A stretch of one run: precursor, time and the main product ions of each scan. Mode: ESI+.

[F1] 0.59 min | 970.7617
[
112.8957 Th, 100
96.9218 Th, 69
114.8931 Th, 57
232.8966 Th, 40
98.9190 Th, 31
216.9226 Th, 23
90.9767 Th, 22
122.9244 Th, 16
80.9479 Th, 14
222.8681 Th, 11
158.9645 Th, 11
226.9514 Th, 11
242.9255 Th, 9
234.8938 Th, 6
248.8700 Th, 6
250.8688 Th, 6
312.8578 Th, 5
270.7973 Th, 5
106.9505 Th, 5
240.8382 Th, 5
218.9212 Th, 5
272.7932 Th, 4
]

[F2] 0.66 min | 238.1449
[
177.9922 Th, 100
180.9038 Th, 89
163.9763 Th, 23
151.9767 Th, 19
164.9300 Th, 15
167.9931 Th, 15
149.9609 Th, 14
164.9843 Th, 13
195.0023 Th, 10
145.9662 Th, 9
107.9505 Th, 8
90.9477 Th, 8
131.9502 Th, 5
125.9609 Th, 5
189.9918 Th, 5
]

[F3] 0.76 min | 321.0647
[
228.9797 Th, 100
229.0178 Th, 86
246.9826 Th, 56
211.0079 Th, 16
199.0079 Th, 11
149.0122 Th, 9
172.9520 Th, 8
]

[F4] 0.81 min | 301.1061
[
221.0104 Th, 100
209.0597 Th, 58
164.9845 Th, 48
202.9998 Th, 43
218.9949 Th, 7
196.8153 Th, 5
72.9291 Th, 4
]

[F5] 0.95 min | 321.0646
[
229.0183 Th, 100
228.9767 Th, 34
246.9790 Th, 33
199.0081 Th, 14
211.0079 Th, 13
275.0707 Th, 5
149.0123 Th, 4
154.9819 Th, 4
]

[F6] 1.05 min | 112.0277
[
84.0150 Th, 100
93.0202 Th, 80
75.0097 Th, 17
56.9651 Th, 15
90.0150 Th, 5
57.0338 Th, 4
]

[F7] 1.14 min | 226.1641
[
184.9477 Th, 100
197.0127 Th, 37
164.9845 Th, 25
152.9868 Th, 17
209.0121 Th, 6
170.9975 Th, 6
81.0699 Th, 6
179.0028 Th, 5
207.0551 Th, 4
]

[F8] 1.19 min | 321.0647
[
229.0182 Th, 100
246.9790 Th, 42
228.9761 Th, 34
211.0076 Th, 16
199.0080 Th, 15
149.0122 Th, 6
228.0228 Th, 5
]

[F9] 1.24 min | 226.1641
[
184.9476 Th, 100
197.0119 Th, 26
164.9847 Th, 22
152.9866 Th, 12
207.0545 Th, 11
209.0127 Th, 11
179.0018 Th, 6
170.9970 Th, 5
95.0855 Th, 5
81.0700 Th, 4
166.9376 Th, 4
]

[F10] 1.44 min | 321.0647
[
229.0184 Th, 100
246.9789 Th, 39
228.9682 Th, 23
211.0075 Th, 15
199.0076 Th, 14
221.0103 Th, 10
149.0121 Th, 7
]

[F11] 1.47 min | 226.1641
[
184.9478 Th, 100
197.0126 Th, 22
164.9846 Th, 21
152.9866 Th, 14
180.1018 Th, 12
143.9192 Th, 12
209.0124 Th, 11
202.9583 Th, 9
223.0765 Th, 8
207.0550 Th, 6
154.9370 Th, 6
179.0022 Th, 5
161.9300 Th, 5
170.9970 Th, 5
166.0582 Th, 4
95.0856 Th, 4
]

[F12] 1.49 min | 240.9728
[
221.0106 Th, 100
164.9845 Th, 21
205.0158 Th, 19
240.9743 Th, 19
208.9954 Th, 12
222.0138 Th, 12
202.9999 Th, 11
165.9878 Th, 4
]

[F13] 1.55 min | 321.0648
[
229.0183 Th, 100
246.9790 Th, 39
228.9671 Th, 21
199.0080 Th, 15
211.0076 Th, 14
221.0100 Th, 8
]

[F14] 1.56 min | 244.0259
[
221.0105 Th, 100
164.9844 Th, 15
202.9999 Th, 14
]

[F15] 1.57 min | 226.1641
[
184.9478 Th, 100
197.0126 Th, 21
143.9187 Th, 17
152.9868 Th, 15
164.9848 Th, 14
223.0753 Th, 12
166.0580 Th, 10
161.9302 Th, 10
170.9977 Th, 5
165.0545 Th, 5
209.0120 Th, 5
154.9375 Th, 4
146.9737 Th, 4
207.0548 Th, 4
]

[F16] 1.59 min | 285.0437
[
229.0183 Th, 100
152.0567 Th, 72
255.0337 Th, 56
221.0104 Th, 51
265.0858 Th, 47
285.0441 Th, 36
244.9512 Th, 29
164.9845 Th, 26
211.0077 Th, 21
211.0549 Th, 16
239.0208 Th, 13
247.0759 Th, 12
211.1699 Th, 11
199.0082 Th, 6
229.0395 Th, 6
154.9818 Th, 6
202.9996 Th, 5
214.9402 Th, 5
57.0702 Th, 5
229.0652 Th, 5
216.0080 Th, 5
180.9971 Th, 4
]

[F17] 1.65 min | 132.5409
[
86.0963 Th, 100
84.0149 Th, 28
93.0202 Th, 24
112.0279 Th, 13
72.9371 Th, 11
90.0149 Th, 9
99.0201 Th, 8
113.9636 Th, 8
87.0996 Th, 7
]

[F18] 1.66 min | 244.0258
[
221.0104 Th, 100
164.9843 Th, 16
202.9998 Th, 13
191.0003 Th, 5
]

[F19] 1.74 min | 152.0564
[
152.0567 Th, 100
121.0648 Th, 90
112.0281 Th, 25
111.9683 Th, 13
119.0359 Th, 12
84.0150 Th, 6
103.0229 Th, 5
92.9002 Th, 5
70.9419 Th, 5
93.0203 Th, 4
129.9789 Th, 4
90.0150 Th, 4
133.9269 Th, 4
]

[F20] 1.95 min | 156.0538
[
113.9637 Th, 100
131.9742 Th, 39
72.9371 Th, 36
119.0359 Th, 27
90.9477 Th, 12
112.0281 Th, 12
133.0345 Th, 11
103.0229 Th, 7
114.9660 Th, 6
156.0508 Th, 5
128.0411 Th, 4
]

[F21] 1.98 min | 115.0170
[
58.0654 Th, 100
87.0917 Th, 65
56.0498 Th, 14
72.9372 Th, 5
]

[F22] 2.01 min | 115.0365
[
58.0654 Th, 100
87.0916 Th, 66
56.0498 Th, 13
72.9371 Th, 4
]

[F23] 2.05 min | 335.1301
[
335.1310 Th, 100
173.1280 Th, 12
243.0839 Th, 11
115.0364 Th, 2
241.9290 Th, 2
243.1051 Th, 2
86.0963 Th, 2
109.0857 Th, 1
]

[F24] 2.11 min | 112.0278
[
84.0150 Th, 100
93.0202 Th, 85
56.9651 Th, 16
75.0097 Th, 15
90.0149 Th, 5
]

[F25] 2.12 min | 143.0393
[
120.0236 Th, 100
97.0076 Th, 14
102.0131 Th, 5
102.0219 Th, 5
97.0648 Th, 4
]

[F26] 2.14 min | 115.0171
[
58.0654 Th, 100
87.0916 Th, 68
56.0498 Th, 13
]

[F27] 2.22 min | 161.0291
[
161.0295 Th, 100
133.0345 Th, 76
151.0450 Th, 26
113.9637 Th, 13
140.0409 Th, 12
112.0280 Th, 12
103.0237 Th, 8
121.0338 Th, 7
133.0647 Th, 4
131.9744 Th, 4
72.9372 Th, 4
72.0808 Th, 4
]

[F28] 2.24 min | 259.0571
[
149.0122 Th, 100
223.0488 Th, 81
184.9887 Th, 71
166.9782 Th, 41
131.0019 Th, 30
167.0227 Th, 25
259.0551 Th, 13
177.0070 Th, 11
202.9998 Th, 9
]

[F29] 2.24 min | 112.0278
[
84.0150 Th, 100
93.0202 Th, 74
75.0096 Th, 18
56.9651 Th, 17
90.0149 Th, 7
]

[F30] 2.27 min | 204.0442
[
163.0178 Th, 100
181.0286 Th, 48
145.0075 Th, 36
151.0181 Th, 9
121.9579 Th, 7
158.1175 Th, 6
162.0303 Th, 5
]

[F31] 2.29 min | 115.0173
[
58.0654 Th, 100
87.0916 Th, 66
56.0498 Th, 14
]

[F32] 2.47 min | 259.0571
[
149.0121 Th, 100
223.0486 Th, 78
184.9887 Th, 73
166.9782 Th, 37
131.0015 Th, 31
167.0227 Th, 26
177.0072 Th, 15
104.1071 Th, 4
172.0282 Th, 4
]

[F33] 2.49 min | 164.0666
[
100.0243 Th, 100
118.0349 Th, 40
121.9578 Th, 26
115.0866 Th, 23
105.0335 Th, 20
123.9548 Th, 18
82.0138 Th, 18
123.0401 Th, 12
149.0121 Th, 11
145.0076 Th, 9
151.0183 Th, 6
139.9816 Th, 5
97.0078 Th, 5
139.9687 Th, 5
141.0508 Th, 4
]

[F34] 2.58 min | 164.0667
[
100.0243 Th, 100
118.0349 Th, 32
121.9578 Th, 22
82.0137 Th, 19
105.0335 Th, 18
115.0866 Th, 15
123.9548 Th, 15
123.0400 Th, 9
149.0121 Th, 9
145.0074 Th, 8
141.0508 Th, 6
139.9820 Th, 4
151.0181 Th, 4
97.0077 Th, 4
]

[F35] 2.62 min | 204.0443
[
163.0179 Th, 100
181.0286 Th, 46
145.0076 Th, 32
121.9579 Th, 9
151.0182 Th, 8
145.0647 Th, 7
140.1432 Th, 6
133.0076 Th, 5
]

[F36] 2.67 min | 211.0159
[
169.9898 Th, 100
146.9738 Th, 95
164.9845 Th, 31
135.0231 Th, 11
188.0005 Th, 11
136.0266 Th, 9
174.0422 Th, 8
113.9637 Th, 8
111.9845 Th, 7
123.0228 Th, 5
152.0705 Th, 5
105.0698 Th, 4
]

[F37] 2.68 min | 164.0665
[
100.0243 Th, 100
115.0866 Th, 34
118.0348 Th, 33
121.9578 Th, 18
149.0122 Th, 18
82.0137 Th, 17
123.9548 Th, 14
105.0335 Th, 13
123.0401 Th, 11
131.0016 Th, 7
145.0074 Th, 5
141.0508 Th, 4
132.0496 Th, 4
]

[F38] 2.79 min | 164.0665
[
100.0243 Th, 100
118.0349 Th, 32
115.0866 Th, 21
82.0137 Th, 19
121.9578 Th, 18
123.9547 Th, 14
105.0334 Th, 11
123.0400 Th, 11
149.0121 Th, 10
145.0073 Th, 5
131.0015 Th, 5
141.0507 Th, 4
164.0693 Th, 4
]

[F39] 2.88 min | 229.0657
[
209.0599 Th, 100
164.9845 Th, 89
199.0079 Th, 57
154.9816 Th, 33
188.0004 Th, 31
113.9637 Th, 23
211.0079 Th, 17
172.9923 Th, 14
155.0294 Th, 14
173.0392 Th, 13
180.9971 Th, 13
205.9877 Th, 10
135.0231 Th, 10
131.9746 Th, 8
142.9818 Th, 7
153.0336 Th, 6
168.9975 Th, 6
116.9633 Th, 5
125.0192 Th, 5
134.9741 Th, 5
]

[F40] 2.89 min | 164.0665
[
100.0243 Th, 100
118.0349 Th, 35
115.0866 Th, 29
82.0137 Th, 18
121.9578 Th, 15
149.0122 Th, 13
123.9547 Th, 12
105.0334 Th, 12
123.0401 Th, 11
164.0698 Th, 10
131.0016 Th, 5
141.0511 Th, 5
146.0596 Th, 5
132.0496 Th, 4
145.0074 Th, 4
]

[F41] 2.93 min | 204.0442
[
163.0179 Th, 100
181.0286 Th, 48
145.0075 Th, 34
121.9579 Th, 11
162.0546 Th, 10
151.0180 Th, 9
133.0075 Th, 6
]

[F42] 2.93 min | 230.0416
[
209.0599 Th, 100
164.9846 Th, 99
199.0078 Th, 46
230.0423 Th, 40
154.9814 Th, 31
188.0004 Th, 30
113.9636 Th, 20
155.0295 Th, 17
210.0630 Th, 16
172.9922 Th, 16
211.0075 Th, 13
173.0391 Th, 12
135.0237 Th, 11
200.0099 Th, 11
116.9636 Th, 9
131.9740 Th, 9
134.9738 Th, 9
180.9976 Th, 8
165.9868 Th, 8
115.0865 Th, 7
142.9822 Th, 7
189.0019 Th, 7
]

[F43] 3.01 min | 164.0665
[
100.0242 Th, 100
118.0348 Th, 31
115.0865 Th, 20
82.0137 Th, 18
121.9578 Th, 16
105.0334 Th, 11
123.9547 Th, 10
149.0120 Th, 10
123.0400 Th, 10
131.0014 Th, 4
141.0505 Th, 4
145.0074 Th, 4
]

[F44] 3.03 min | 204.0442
[
163.0178 Th, 100
181.0286 Th, 44
145.0075 Th, 33
121.9578 Th, 11
151.0181 Th, 8
133.0076 Th, 4
]

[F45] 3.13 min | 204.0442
[
163.0178 Th, 100
181.0286 Th, 44
145.0075 Th, 33
121.9578 Th, 12
151.0182 Th, 8
133.0076 Th, 5
162.0308 Th, 4
139.9819 Th, 4
]

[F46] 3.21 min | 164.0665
[
100.0243 Th, 100
118.0349 Th, 32
115.0866 Th, 23
82.0137 Th, 21
164.0702 Th, 17
121.9578 Th, 13
123.0401 Th, 11
149.0122 Th, 11
123.9547 Th, 10
105.0334 Th, 9
141.0510 Th, 5
]

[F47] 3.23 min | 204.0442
[
163.0178 Th, 100
181.0285 Th, 46
145.0075 Th, 35
121.9578 Th, 14
151.0182 Th, 8
133.0076 Th, 5
139.9819 Th, 4
]

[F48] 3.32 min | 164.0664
[
100.0242 Th, 100
118.0348 Th, 33
115.0865 Th, 25
82.0137 Th, 18
149.0121 Th, 13
121.9578 Th, 12
123.0400 Th, 11
105.0334 Th, 9
123.9547 Th, 8
131.0014 Th, 6
141.0505 Th, 4
]

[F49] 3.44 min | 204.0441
[
163.0177 Th, 100
181.0285 Th, 43
145.0075 Th, 34
121.9577 Th, 14
151.0180 Th, 9
139.9820 Th, 5
133.0077 Th, 5
]

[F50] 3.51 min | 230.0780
[
230.0786 Th, 100
164.9844 Th, 29
209.0598 Th, 26
199.0079 Th, 10
188.0002 Th, 9
154.9814 Th, 6
113.9636 Th, 4
155.0293 Th, 4
210.0635 Th, 4
173.0399 Th, 4
135.0231 Th, 3
200.0092 Th, 3
165.9869 Th, 3
172.9924 Th, 2
211.0082 Th, 2
115.0866 Th, 2
131.9741 Th, 2
134.9738 Th, 1
116.9632 Th, 1
]

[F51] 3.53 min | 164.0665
[
100.0242 Th, 100
118.0348 Th, 34
115.0866 Th, 27
82.0137 Th, 19
149.0120 Th, 14
121.9578 Th, 12
123.0401 Th, 11
123.9548 Th, 9
105.0334 Th, 9
131.0015 Th, 5
141.0508 Th, 5
132.0495 Th, 4
]

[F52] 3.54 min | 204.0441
[
163.0178 Th, 100
181.0285 Th, 45
145.0075 Th, 30
121.9578 Th, 13
151.0182 Th, 9
139.9819 Th, 4
133.0077 Th, 4
162.0309 Th, 4
]

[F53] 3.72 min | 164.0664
[
100.0242 Th, 100
118.0348 Th, 35
115.0866 Th, 26
82.0137 Th, 21
123.0401 Th, 13
149.0121 Th, 12
121.9578 Th, 11
123.9548 Th, 8
105.0334 Th, 8
131.0016 Th, 5
132.0493 Th, 5
141.0508 Th, 4
]

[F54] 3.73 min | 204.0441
[
163.0178 Th, 100
181.0286 Th, 47
145.0076 Th, 34
121.9579 Th, 17
151.0181 Th, 10
139.9819 Th, 6
133.0074 Th, 5
162.0306 Th, 5
]

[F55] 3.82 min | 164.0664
[
100.0242 Th, 100
118.0348 Th, 32
115.0865 Th, 19
82.0137 Th, 18
123.0401 Th, 12
149.0121 Th, 11
121.9578 Th, 10
105.0334 Th, 7
123.9546 Th, 7
141.0504 Th, 5
]

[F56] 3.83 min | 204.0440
[
163.0177 Th, 100
181.0285 Th, 43
145.0075 Th, 32
121.9578 Th, 18
151.0181 Th, 7
139.9818 Th, 5
133.0074 Th, 4
162.0313 Th, 4
]

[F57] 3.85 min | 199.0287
[
125.0024 Th, 100
158.0027 Th, 88
106.9919 Th, 52
176.0132 Th, 31
74.0964 Th, 13
115.9641 Th, 11
97.0076 Th, 9
148.0185 Th, 5
100.0756 Th, 5
128.9512 Th, 4
130.0079 Th, 4
]

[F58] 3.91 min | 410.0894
[
343.0849 Th, 100
387.0747 Th, 84
325.0742 Th, 59
369.0638 Th, 57
249.0433 Th, 8
]

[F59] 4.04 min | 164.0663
[
100.0242 Th, 100
118.0348 Th, 33
115.0865 Th, 31
82.0137 Th, 19
123.0401 Th, 13
149.0120 Th, 13
121.9578 Th, 10
105.0334 Th, 7
123.9548 Th, 6
131.0015 Th, 6
141.0509 Th, 5
]

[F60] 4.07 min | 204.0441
[
163.0177 Th, 100
181.0285 Th, 47
145.0075 Th, 31
121.9578 Th, 20
151.0179 Th, 9
162.0307 Th, 5
139.9815 Th, 5
]

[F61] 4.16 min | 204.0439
[
163.0178 Th, 100
181.0286 Th, 46
145.0076 Th, 31
121.9578 Th, 20
151.0180 Th, 10
139.9818 Th, 4
162.0309 Th, 4
]

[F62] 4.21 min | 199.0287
[
125.0025 Th, 100
158.0028 Th, 82
106.9919 Th, 51
176.0134 Th, 29
115.9641 Th, 14
74.0964 Th, 11
97.0075 Th, 8
128.9508 Th, 6
148.0184 Th, 5
130.0078 Th, 5
]

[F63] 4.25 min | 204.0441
[
163.0178 Th, 100
181.0285 Th, 49
145.0075 Th, 31
121.9578 Th, 20
151.0181 Th, 9
139.9818 Th, 5
162.0306 Th, 4
133.0074 Th, 4
139.9681 Th, 4
]

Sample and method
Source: Mandrillus sphinx
MS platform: Q Exactive
Preparation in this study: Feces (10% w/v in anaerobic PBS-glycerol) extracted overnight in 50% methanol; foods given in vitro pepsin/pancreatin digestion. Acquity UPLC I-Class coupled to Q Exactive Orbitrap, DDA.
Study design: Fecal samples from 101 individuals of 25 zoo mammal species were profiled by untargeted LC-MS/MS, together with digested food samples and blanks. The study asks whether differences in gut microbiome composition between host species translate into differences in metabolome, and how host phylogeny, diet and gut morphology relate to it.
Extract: 50% methanol
Material: feces
Method: LC-MS/MS, Q Exactive, DDA
Title: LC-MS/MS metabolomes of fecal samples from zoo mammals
